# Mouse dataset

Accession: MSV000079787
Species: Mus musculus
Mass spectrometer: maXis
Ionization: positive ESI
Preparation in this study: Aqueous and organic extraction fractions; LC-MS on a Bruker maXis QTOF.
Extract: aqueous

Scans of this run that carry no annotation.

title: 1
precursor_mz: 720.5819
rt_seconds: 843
peak_list:
  - [98.9765, 4]
  - [117.0942, 4]
  - [125.0016, 4]
  - [184.0727, 100]
  - [185.0737, 12]
  - [265.2484, 5]
  - [361.2706, 6]
  - [364.2598, 6]
  - [576.5049, 7]
  - [577.5172, 16]
  - [578.5143, 9]
  - [580.5391, 4]
  - [651.4236, 4]
  - [720.5748, 7]

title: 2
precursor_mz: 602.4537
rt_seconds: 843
peak_list:
  - [308.1266, 10]
  - [321.1409, 7]
  - [322.1320, 8]
  - [323.1494, 18]
  - [334.1313, 6]
  - [335.1318, 7]
  - [391.2086, 9]
  - [405.2264, 6]
  - [474.3042, 8]
  - [475.2935, 7]
  - [503.3482, 9]
  - [544.3799, 8]
  - [572.4059, 7]
  - [602.4531, 100]

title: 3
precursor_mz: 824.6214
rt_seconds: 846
peak_list:
  - [124.0361, 5]
  - [184.0729, 100]
  - [185.0762, 15]
  - [464.3001, 5]
  - [512.3073, 5]
  - [641.6074, 6]
  - [681.5572, 7]
  - [681.6005, 7]
  - [682.6031, 8]
  - [683.6178, 7]
  - [820.6339, 5]
  - [821.6110, 6]
  - [822.6521, 6]
  - [824.6194, 11]

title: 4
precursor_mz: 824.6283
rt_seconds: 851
peak_list:
  - [117.0727, 8]
  - [183.8506, 9]
  - [183.8960, 7]
  - [184.0729, 100]
  - [185.0840, 16]
  - [355.3126, 9]
  - [384.3215, 8]
  - [502.3385, 7]
  - [620.3803, 8]
  - [627.5382, 7]
  - [631.6239, 7]
  - [821.6159, 12]
  - [822.6114, 7]
  - [824.6216, 9]

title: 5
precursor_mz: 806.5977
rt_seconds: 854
peak_list:
  - [125.0012, 7]
  - [146.9825, 9]
  - [184.0729, 100]
  - [185.0768, 9]
  - [354.2721, 3]
  - [385.2715, 11]
  - [603.5325, 6]
  - [625.5095, 16]
  - [626.5077, 4]
  - [665.5822, 9]
  - [747.4840, 4]
  - [749.4995, 11]
  - [750.5063, 7]
  - [804.5274, 3]

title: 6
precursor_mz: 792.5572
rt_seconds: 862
peak_list:
  - [164.0127, 22]
  - [184.0726, 100]
  - [185.0753, 28]
  - [186.0827, 32]
  - [203.1717, 13]
  - [341.3048, 17]
  - [355.2786, 24]
  - [482.3391, 14]
  - [604.5362, 15]
  - [649.5171, 15]
  - [651.5332, 50]
  - [652.5322, 20]
  - [653.5356, 27]
  - [655.5635, 24]

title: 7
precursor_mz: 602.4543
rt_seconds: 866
peak_list:
  - [204.1032, 31]
  - [247.2379, 12]
  - [323.1477, 12]
  - [349.1673, 16]
  - [363.1730, 14]
  - [376.1943, 17]
  - [391.2087, 22]
  - [404.2261, 18]
  - [433.2475, 17]
  - [474.2906, 13]
  - [502.3219, 15]
  - [516.3452, 13]
  - [530.3585, 14]
  - [602.4543, 100]

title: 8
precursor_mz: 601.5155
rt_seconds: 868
peak_list:
  - [147.1241, 49]
  - [149.0957, 52]
  - [151.1465, 50]
  - [188.1116, 62]
  - [247.2254, 51]
  - [323.1467, 63]
  - [334.1487, 56]
  - [348.1569, 64]
  - [433.2613, 76]
  - [474.3011, 81]
  - [516.3542, 56]
  - [530.3594, 52]
  - [586.4352, 51]
  - [601.5179, 100]

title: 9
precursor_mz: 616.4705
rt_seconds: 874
peak_list:
  - [204.1036, 27]
  - [216.1372, 30]
  - [217.1453, 16]
  - [262.2522, 36]
  - [337.1602, 23]
  - [348.1534, 16]
  - [362.1765, 12]
  - [362.2309, 11]
  - [376.1841, 16]
  - [390.2054, 12]
  - [447.2785, 12]
  - [488.3223, 12]
  - [602.5878, 12]
  - [616.4707, 100]

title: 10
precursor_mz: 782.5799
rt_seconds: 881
peak_list:
  - [95.0876, 6]
  - [117.0684, 6]
  - [166.1326, 6]
  - [177.1054, 6]
  - [177.1234, 7]
  - [184.0724, 100]
  - [389.3011, 6]
  - [438.2943, 6]
  - [639.5702, 14]
  - [640.5941, 11]
  - [641.5884, 13]
  - [721.4734, 6]
  - [759.5469, 6]
  - [779.5117, 6]

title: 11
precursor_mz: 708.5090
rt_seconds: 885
peak_list:
  - [439.2027, 16]
  - [440.2077, 5]
  - [495.2649, 72]
  - [496.2671, 24]
  - [497.2735, 7]
  - [551.3252, 100]
  - [552.3314, 28]
  - [553.3331, 7]
  - [607.3876, 93]
  - [608.3945, 40]
  - [609.3896, 7]
  - [663.4528, 54]
  - [664.4547, 48]
  - [665.4601, 11]

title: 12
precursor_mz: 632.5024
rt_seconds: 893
peak_list:
  - [166.0968, 8]
  - [174.0987, 8]
  - [177.0909, 15]
  - [199.0232, 8]
  - [202.1220, 24]
  - [203.1201, 9]
  - [216.1374, 11]
  - [264.2589, 10]
  - [265.2743, 8]
  - [277.2477, 8]
  - [368.2129, 8]
  - [572.4474, 8]
  - [616.4705, 25]
  - [632.5051, 100]
